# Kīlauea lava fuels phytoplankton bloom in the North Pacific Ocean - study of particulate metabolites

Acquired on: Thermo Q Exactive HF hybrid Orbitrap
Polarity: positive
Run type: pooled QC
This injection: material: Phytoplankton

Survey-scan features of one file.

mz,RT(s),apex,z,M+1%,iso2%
260.258,503,3.5e4,-,-,-
197.020,504,6.2e4,-,-,-
209.077,505,6.0e4,-,-,-
156.991,505,1.9e5,-,-,-
229.199,506,1.0e5,-,-,-
450.270,506,3.8e4,-,-,-
415.233,506,3.8e4,-,-,-
293.211,506,3.9e4,-,-,-
193.159,507,4.7e4,-,-,-
102.301,507,3.7e4,-,-,-
101.769,507,3.9e4,-,-,-
102.092,507,7.3e4,-,-,-
211.169,508,4.8e4,-,-,-
124.045,508,4.7e4,-,-,-
183.988,508,4.7e4,-,-,-
331.248,509,1.0e5,1,21,-
228.196,509,6.8e5,-,-,-
156.991,509,2.1e5,-,-,-
313.237,509,7.3e4,-,-,-
295.227,509,5.9e4,-,-,-
250.178,509,5.2e4,-,-,-
353.230,509,3.6e4,-,-,-
188.563,510,1.8e5,2,13,-
265.180,510,9.1e4,-,-,-
111.021,510,4.8e5,-,-,-
141.983,510,5.1e4,-,-,-
269.211,511,1.2e5,-,-,-
249.185,511,3.7e4,-,-,-
281.175,512,3.5e4,-,-,-
295.190,512,5.6e4,-,-,-
299.185,512,4.1e4,-,-,-
188.563,512,1.8e5,-,-,-
209.077,512,7.4e4,-,-,-
316.248,512,4.9e4,-,-,-
172.170,513,4.8e5,1,11,-
156.991,513,1.9e5,-,-,-
276.015,513,8.6e4,-,-,-
209.190,513,4.2e4,-,-,-
251.201,513,3.5e4,-,-,-
144.994,514,4.1e4,-,-,-
102.041,514,8.2e4,-,-,-
111.522,514,4.7e4,-,-,-
139.075,514,3.6e4,-,-,-
102.092,514,7.3e4,-,-,-
235.133,514,6.3e4,-,-,-
198.017,514,3.6e4,-,-,-
111.021,515,5.0e5,-,-,-
258.206,515,6.0e4,-,-,-
214.986,515,4.9e4,-,-,-
122.537,515,3.8e4,-,-,-
240.196,515,7.5e4,-,-,-
156.991,516,1.9e5,-,-,-
183.989,516,5.4e4,-,-,-
328.212,516,4.3e4,-,-,-
328.164,516,6.6e4,-,-,-
180.022,516,3.8e4,-,-,-
271.003,516,5.1e4,-,-,-
122.558,516,4.3e4,-,-,-
284.041,517,3.9e4,-,-,-
333.167,517,1.1e5,1,25,-
209.117,517,1.1e5,-,-,-
237.112,517,9.5e4,-,-,-
293.175,517,5.4e4,-,-,-
356.243,518,1.6e5,1,19,-
255.123,518,1.1e5,-,-,-
317.196,518,7.4e4,-,-,-
203.604,518,7.0e4,-,-,-
227.164,518,5.5e4,-,-,-
183.091,518,5.2e4,-,-,-
285.155,518,4.3e4,-,-,-
245.175,518,1.7e5,1,12,-
365.175,518,9.1e4,-,-,-
141.983,518,4.9e4,-,-,-
156.991,519,1.9e5,-,-,-
209.077,519,8.8e4,-,-,-
209.154,519,4.1e4,-,-,-
101.769,519,3.7e4,-,-,-
297.242,519,3.6e4,-,-,-
102.092,520,6.9e4,-,-,-
157.987,520,3.6e4,-,-,-
353.230,520,1.4e5,1,17,-
295.227,520,1.3e5,1,17,-
331.248,521,2.2e5,1,22,-
313.237,521,8.5e4,-,-,-
183.988,521,3.7e4,-,-,-
357.169,521,5.0e4,-,-,-
155.987,521,4.4e4,-,-,-
269.175,521,3.9e4,-,-,-
197.020,521,4.8e4,-,-,-
90.507,521,3.9e4,-,-,-
111.092,522,1.5e5,-,-,-
222.623,522,6.0e4,-,-,-
141.983,522,5.1e4,-,-,-
97.076,522,4.8e4,-,-,-
181.122,522,4.2e4,-,-,-
257.175,522,3.6e4,-,-,-
131.035,522,3.5e4,-,-,-
188.563,522,2.3e5,-,-,-
183.988,522,4.3e4,-,-,-
111.021,522,8.4e5,-,-,-
